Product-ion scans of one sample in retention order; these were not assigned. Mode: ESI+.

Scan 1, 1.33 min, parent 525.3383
DOMINANT [above 60% of base peak] | 244.163 341.215
MAJOR [25-60%] | 195.111 342.220
MINOR [5-25%] | 93.095 111.080 111.120 127.092 129.103 136.089 145.049 147.114 157.133 160.039 160.076 166.067 171.048 178.801 199.077 203.069 217.118 225.070 226.154 229.150 232.049 243.106 245.177 256.254 299.069 299.104 305.206 323.209 336.136 404.165 435.167 523.279

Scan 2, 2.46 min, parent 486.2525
DOMINANT [above 60% of base peak] | 245.113
MINOR [5-25%] | 86.101 98.009 106.068 110.074 115.050 129.100 131.116 196.126 197.091 205.113 210.096 225.126 227.101 229.154 242.149 244.125 246.116 251.146 261.120 272.091 274.137 276.139 279.688 290.123 297.134 318.134 321.152 341.182 346.207 351.215 357.724 358.164 369.172 408.235 484.726

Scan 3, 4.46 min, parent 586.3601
DOMINANT [above 60% of base peak] | 263.139
MAJOR [25-60%] | 183.148 211.144 264.141 376.220
MINOR [5-25%] | 85.043 120.078 126.094 130.050 131.010 155.090 173.128 175.060 183.111 184.152 193.134 199.182 210.138 213.160 217.134 226.157 227.109 244.131 247.155 280.185 283.109 300.184 306.221 324.227 340.166 360.192 361.188 394.192 473.275 477.759 586.365

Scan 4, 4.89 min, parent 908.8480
DOMINANT [above 60% of base peak] | 344.183
MAJOR [25-60%] | 473.267 474.276 764.398 766.441
MINOR [5-25%] | 116.073 130.010 213.116 224.811 227.098 244.046 244.127 246.153 326.184 343.935 344.236 345.183 346.192 395.305 433.240 435.237 472.235 475.289 535.376 583.320 584.317 638.369 654.358 661.892 680.867 736.392 736.476 749.439 751.354 767.447 842.989

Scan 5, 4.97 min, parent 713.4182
DOMINANT [above 60% of base peak] | 473.275
MAJOR [25-60%] | 474.273
MINOR [5-25%] | 63.013 139.986 140.919 144.078 155.040 160.040 161.093 169.085 169.139 213.153 221.138 226.117 229.099 241.159 245.124 253.122 263.133 340.159 343.176 360.184 456.359 472.859 473.344 476.250 491.092 538.000 543.681 555.275 573.352 579.398 606.015 622.213 638.292 681.379

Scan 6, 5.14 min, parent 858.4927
DOMINANT [above 60% of base peak] | 473.275
MAJOR [25-60%] | 474.279
MINOR [5-25%] | 116.071 120.984 162.999 245.109 267.103 294.177 314.077 342.185 343.188 360.250 376.231 377.217 381.247 390.199 427.713 467.787 473.357 476.273 489.197 496.308 517.298 527.165 572.344 574.333 613.865 621.357 640.465 725.421 752.837 752.951 830.436 848.432 849.446 853.433

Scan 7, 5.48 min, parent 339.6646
DOMINANT [above 60% of base peak] | 240.233
MINOR [5-25%] | 81.074 112.021 183.175 235.041 325.127
TRACE [below 5%] | 69.968 107.049 112.088 116.073 129.103 163.076 169.098 205.119 210.068 212.044 240.041 240.146 240.167 245.000 245.041 251.099 285.110

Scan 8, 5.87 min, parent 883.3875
DOMINANT [above 60% of base peak] | 453.188
MINOR [5-25%] | 107.972 162.054 169.023 189.086 223.068 245.106 287.131 313.179 315.068 318.007 321.073 333.190 333.219 341.228 350.061 353.200 387.084 412.136 415.205 437.217 454.189 454.273 455.196 527.052 556.693 573.935 637.175 637.325 674.333 677.283 677.951 731.006 741.324 751.033 789.027

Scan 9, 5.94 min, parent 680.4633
DOMINANT [above 60% of base peak] | 680.461
MAJOR [25-60%] | 115.042 140.067 154.082 166.981 175.133 184.149 195.117 216.134 227.124 229.164 301.916 311.108 313.057 341.034 356.154 357.239 401.090 449.200 460.272 466.971 494.007 501.160 514.221 554.014 569.159 588.037 598.296
MINOR [5-25%] | 120.081 244.127 299.951 304.908 472.992 494.851 521.990 560.024

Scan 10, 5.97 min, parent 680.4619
DOMINANT [above 60% of base peak] | 680.467
MAJOR [25-60%] | 119.048 120.986 131.003 135.004 140.070 186.170 188.011 213.121 225.124 245.119 246.016 274.335 316.976 350.914 374.986 376.157 386.721 404.929 409.301 423.895 437.709 467.212 482.909 490.126 497.189 511.528 537.237 545.275 547.897 582.818 587.150 590.083 612.362 616.250 623.039

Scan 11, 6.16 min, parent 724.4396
DOMINANT [above 60% of base peak] | 437.195
MAJOR [25-60%] | 438.193
MINOR [5-25%] | 131.001 173.032 176.079 193.048 197.043 210.086 215.999 244.124 253.756 311.184 336.876 338.147 430.976 436.686 438.436 439.203 439.249 448.239 453.171 496.160 511.115 544.235 562.227 633.117 633.878
TRACE [below 5%] | 161.006 309.157 341.140 409.031 426.235 453.660 491.121 554.186 648.981

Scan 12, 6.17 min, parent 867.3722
DOMINANT [above 60% of base peak] | 453.168
MAJOR [25-60%] | 454.170
MINOR [5-25%] | 453.227 455.166

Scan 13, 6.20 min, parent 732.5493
DOMINANT [above 60% of base peak] | 437.192
MAJOR [25-60%] | 438.192
MINOR [5-25%] | 107.082 116.962 117.091 120.083 175.130 233.169 235.181 236.100 258.119 291.212 312.160 314.087 344.176 349.252 369.077 386.127 390.047 394.113 405.016 406.899 420.786 436.814 436.943 447.684 451.118 465.245 488.850 492.554 515.117 544.940 569.220 607.879 613.085 711.027

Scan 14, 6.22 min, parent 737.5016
DOMINANT [above 60% of base peak] | 737.498
MAJOR [25-60%] | 437.191 438.197
MINOR [5-25%] | 85.039 117.091 118.913 167.034 176.136 223.050 234.172 240.883 261.122 266.074 298.176 318.032 324.298 348.026 385.256 391.347 423.260 427.142 437.272 438.237 438.274 439.194 476.920 477.867 527.175 530.270 535.188 602.582 653.186 655.352 717.285 719.379 735.317

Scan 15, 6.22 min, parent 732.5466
DOMINANT [above 60% of base peak] | 437.195
MAJOR [25-60%] | 117.093 438.194
MINOR [5-25%] | 84.054 102.067 135.001 148.076 175.136 233.192 239.057 252.194 278.997 291.031 311.261 316.120 344.157 349.259 371.092 371.989 382.036 384.924 391.072 437.255 505.995 529.949 534.048 571.095 585.109 589.504 615.267 622.111 639.304 658.042 659.012 663.336 732.537

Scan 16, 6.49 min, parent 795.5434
DOMINANT [above 60% of base peak] | 795.547
MINOR [5-25%] | 90.974 115.071 118.100 136.077 166.980 167.019 168.079 175.031 181.022 190.055 233.167 242.149 337.098 367.330 374.770 378.752 395.120 466.734 483.262 510.265 510.854 562.213 563.500 565.910 568.964 575.088 587.010 638.048 655.897 678.857 679.090 703.019 711.976 755.972 761.146

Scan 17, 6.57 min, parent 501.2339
DOMINANT [above 60% of base peak] | 335.150 409.184
MAJOR [25-60%] | 317.143 318.180 336.154 353.165
MINOR [5-25%] | 117.067 130.081 168.982 175.122 185.960 252.130 270.767 287.114 312.852 313.214 316.067 316.257 325.290 328.781 331.128 333.940 337.156 337.200 347.010 352.102 367.203 371.176 379.460 394.215 407.171 409.839 411.206 426.214 451.033 483.288

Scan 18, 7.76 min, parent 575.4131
DOMINANT [above 60% of base peak] | 575.414
MINOR [5-25%] | 110.069 131.001 134.026 136.075 176.063 192.954 195.920 203.086 229.145 250.870 275.994 279.908 282.187 296.928 310.133 312.086 313.116 317.231 327.892 337.836 351.304 364.975 367.315 369.065 373.244 379.174 391.111 463.279 478.146 490.535 541.267 542.239 567.637 573.245 573.359

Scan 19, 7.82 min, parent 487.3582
DOMINANT [above 60% of base peak] | 487.360
MINOR [5-25%] | 109.099 110.108 127.040 128.956 150.125 154.047 171.079 177.067 186.012 204.027 227.148 228.083 234.870 261.072 275.960 284.885 322.992 324.881 338.834 347.962 365.153 373.235 391.237 429.236 466.300 472.234
TRACE [below 5%] | 237.075 313.179 315.184 342.301 371.180 373.965 395.151 395.222 424.050

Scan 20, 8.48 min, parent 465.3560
DOMINANT [above 60% of base peak] | 465.353
MINOR [5-25%] | 88.080 116.071 132.995 165.013 166.929 175.031 176.063 187.948 200.136 203.956 238.120 263.248 277.217 308.078 311.294 313.278 328.320 346.796 349.266 353.215 355.100 356.083 357.818 364.171 367.360 368.351 373.240 389.305 394.382 399.312 429.323 446.285 463.309

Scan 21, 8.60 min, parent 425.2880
DOMINANT [above 60% of base peak] | 425.288
MINOR [5-25%] | 95.101 109.101 125.056 129.101 130.999 154.950 169.029 170.093 170.995 195.062 198.988 217.955 299.259 300.254 300.881 304.225 308.686 311.293 317.246 324.333 325.331 351.950 371.158 373.755 387.183 399.149 423.203
TRACE [below 5%] | 162.049

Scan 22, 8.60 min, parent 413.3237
DOMINANT [above 60% of base peak] | 413.326
MINOR [5-25%] | 93.070 115.033 115.080 123.114 125.085 153.055 203.114 207.206 210.969 238.081 245.082 285.262 298.716 299.063 337.008 343.170 371.166 383.729 411.278

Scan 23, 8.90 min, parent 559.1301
DOMINANT [above 60% of base peak] | 559.132
MINOR [5-25%] | 87.047 121.104 131.076 144.076 177.096 177.114 194.060 197.124 208.033 223.061 224.060 226.054 239.145 249.156 286.245 286.999 302.071 334.133 335.195 342.985 351.330 356.068 357.058 358.069 358.129 358.765 374.142 392.968 404.748 455.104 456.266 475.332 493.294 512.062 534.944

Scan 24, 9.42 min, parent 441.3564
DOMINANT [above 60% of base peak] | 441.354
MINOR [5-25%] | 131.081 139.074 162.047 176.063 182.894 184.887 205.187 271.996 278.257 284.822 285.812 295.235 309.143 327.294 329.088 333.324 341.202 365.290 367.307 371.165 387.358 399.197 414.910 417.290 424.439 438.237 438.498 439.319 439.382

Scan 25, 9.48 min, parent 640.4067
DOMINANT [above 60% of base peak] | 640.410
MAJOR [25-60%] | 87.045 99.081 162.906 203.125 211.098 283.260 637.396
MINOR [5-25%] | 118.089 132.104 133.084 176.795 188.098 190.123 200.123 215.129 231.072 258.173 258.896 284.815 298.977 304.120 316.205 357.148 383.763 399.240 399.856 403.769 410.294 425.726 433.857 475.324 555.038 631.385 631.742 638.435

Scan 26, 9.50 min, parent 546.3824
DOMINANT [above 60% of base peak] | 546.376
MINOR [5-25%] | 101.077 116.076 130.099 149.155 157.122 158.951 176.063 179.192 181.081 183.066 185.080 229.075 244.093 258.129 260.950 269.099 272.143 287.805 308.972 362.023 388.850 402.695 403.226 415.205 434.251 434.284 437.206 447.701 471.393 489.318 491.310 502.963 508.403 541.914 544.360

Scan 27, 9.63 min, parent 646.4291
DOMINANT [above 60% of base peak] | 646.430
MINOR [5-25%] | 87.046 105.055 130.160 179.107 184.892 190.905 205.079 207.128 216.101 234.154 235.169 243.993 245.144 262.147 279.153 280.154 312.944 320.123 324.674 337.248 342.769 391.387 401.209 423.330 459.262 475.290 481.298 516.341 534.295 586.411 587.412 610.617 613.326 642.959 643.571

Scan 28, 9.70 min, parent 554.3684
DOMINANT [above 60% of base peak] | 236.125 254.135
MAJOR [25-60%] | 234.111 235.117 237.132 551.633 552.645 554.366
MINOR [5-25%] | 89.069 113.018 122.060 132.102 133.085 161.076 163.119 177.117 179.109 180.146 208.114 221.145 225.088 234.264 251.087 252.123 267.175 272.150 284.818 290.957 295.146 297.082 327.202 334.018 364.251 529.816 551.319 552.359

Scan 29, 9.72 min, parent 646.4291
DOMINANT [above 60% of base peak] | 646.429
MAJOR [25-60%] | 280.154
MINOR [5-25%] | 216.135 218.155 234.149 235.153 244.133 262.143 278.144 298.169 414.266 474.280 475.290 508.422 526.477 534.312 535.309 568.417 584.391 586.404 587.409 644.215 644.406
TRACE [below 5%] | 100.856 180.103 187.108 188.140 188.174 190.162 191.122 201.037 209.113 281.163 509.461 590.394 644.049

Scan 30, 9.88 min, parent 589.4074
DOMINANT [above 60% of base peak] | 199.130
MINOR [5-25%] | 74.105 149.128 153.092 175.117 177.130 190.052 199.170 200.134 256.961 273.111 280.993 282.815 286.137 309.325 327.337 388.211 403.282 413.086 413.266 414.264 434.288 439.253 439.874 446.284 452.733 489.453 529.460 551.359 553.386 582.837 587.543
TRACE [below 5%] | 271.000 436.997 459.327 587.453

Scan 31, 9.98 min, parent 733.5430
DOMINANT [above 60% of base peak] | 589.517 590.522 733.542
MINOR [5-25%] | 108.084 109.055 109.103 109.118 123.121 136.119 157.122 166.011 181.196 242.289 260.183 269.866 283.304 294.279 309.304 322.314 325.279 339.288 362.212 386.791 398.276 434.897 589.572 590.604 591.525 592.562 637.376 666.489 676.518 689.465 729.478 731.451 731.732

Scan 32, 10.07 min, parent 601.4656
DOMINANT [above 60% of base peak] | 601.464
MINOR [5-25%] | 115.088 130.165 147.117 148.931 179.994 184.891 206.142 210.982 226.950 242.932 252.869 258.154 261.129 276.162 278.144 285.204 307.227 319.103 322.164 333.095 337.003 346.210 355.126 389.316 417.168 421.250 519.326 553.432 565.299 593.164 598.616 599.112 599.268 599.398 599.462

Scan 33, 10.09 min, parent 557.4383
DOMINANT [above 60% of base peak] | 557.437
MINOR [5-25%] | 87.047 115.075 202.995 223.067 231.107 280.859 323.950 327.204 338.925 447.237 460.190 466.364 513.331 513.363 533.423 554.869 555.353 555.385 555.417
TRACE [below 5%] | 184.888 213.093 240.201 244.838 246.128 269.872 284.808 285.818 309.188 342.772 427.294 457.301 529.399 554.377 555.301 555.862

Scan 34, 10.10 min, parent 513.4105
DOMINANT [above 60% of base peak] | 513.412
MINOR [5-25%] | 147.120 185.895 243.282 260.327 287.963 319.131 334.835 336.802 345.157 372.268 389.167 426.776 466.381 511.275 511.401
TRACE [below 5%] | 82.101 175.033 176.071 256.273 257.266 283.268 318.801 329.167 345.231 354.085 368.958 381.791 401.236 403.189 408.781 411.273 423.301 439.510 496.323 510.493

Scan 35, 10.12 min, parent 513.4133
DOMINANT [above 60% of base peak] | 513.413
MINOR [5-25%] | 283.262
TRACE [below 5%] | 88.022 111.127 181.138 195.134 203.106 203.137 212.099 223.124 224.936 281.894 312.266 320.707 336.388 352.677 352.905 355.284 369.719 376.219 382.907 401.239 433.746 444.879 451.313 458.168 463.271 464.539 469.483 470.324 492.669 495.878 511.398

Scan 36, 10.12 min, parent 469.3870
DOMINANT [above 60% of base peak] | 469.386
MINOR [5-25%] | 341.214
TRACE [below 5%] | 89.062 138.065 163.109 170.114 200.958 213.018 220.227 227.199 273.105 284.265 311.290 331.227 347.960 353.230 366.401 380.131 380.313 385.073 392.107 399.924 411.198 411.790 415.441 439.333 442.129 444.456 464.877 466.357 466.537 467.362

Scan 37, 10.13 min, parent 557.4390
DOMINANT [above 60% of base peak] | 557.441
MINOR [5-25%] | 149.136 175.147 184.892 185.097 217.108 231.111 247.128 263.126 282.278 284.815 312.361 317.972 327.180 329.922 385.237 393.013 401.205 411.274 425.345 440.667 448.290 449.255 457.292 476.891 496.343 497.229 511.326 512.721 513.343 515.330 525.343 538.293 555.330 555.366 555.442

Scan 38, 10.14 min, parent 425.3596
DOMINANT [above 60% of base peak] | 425.359
MINOR [5-25%] | 95.052 115.054 129.101 173.095 196.126 200.027 233.228 249.223 286.980 309.136 364.304 369.302 423.273
TRACE [below 5%] | 142.124 197.239 242.286 311.300 361.694 405.221 421.455 423.216 423.343

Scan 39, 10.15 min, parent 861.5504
DOMINANT [above 60% of base peak] | 415.178 471.237 527.298
MAJOR [25-60%] | 416.184 528.301 563.226 581.239 637.299 675.339
MINOR [5-25%] | 87.042 149.052 164.014 205.115 233.175 323.090 323.182 340.146 464.324 467.942 471.816 472.243 472.339 486.450 513.513 526.560 526.686 528.363 529.300 564.238 620.293 638.310 640.321 675.423 676.353 731.415 859.539

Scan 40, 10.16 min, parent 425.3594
DOMINANT [above 60% of base peak] | 425.361
MINOR [5-25%] | 349.956
TRACE [below 5%] | 107.086 129.074 140.039 147.115 176.066 178.851 184.889 184.978 199.189 200.127 214.115 215.140 230.078 246.147 283.283 302.786 328.961 365.248 371.881 382.401 387.287 394.144 418.692 419.465 420.724 423.158 423.235

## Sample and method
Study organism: Homo sapiens
Instrument: maXis
Preparation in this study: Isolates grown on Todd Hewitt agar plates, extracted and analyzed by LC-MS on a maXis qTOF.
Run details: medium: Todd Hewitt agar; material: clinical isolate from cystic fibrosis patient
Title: CF Strains Todd Hewitt Agar
Tags: Cystic fibrosis, bacterial isolates
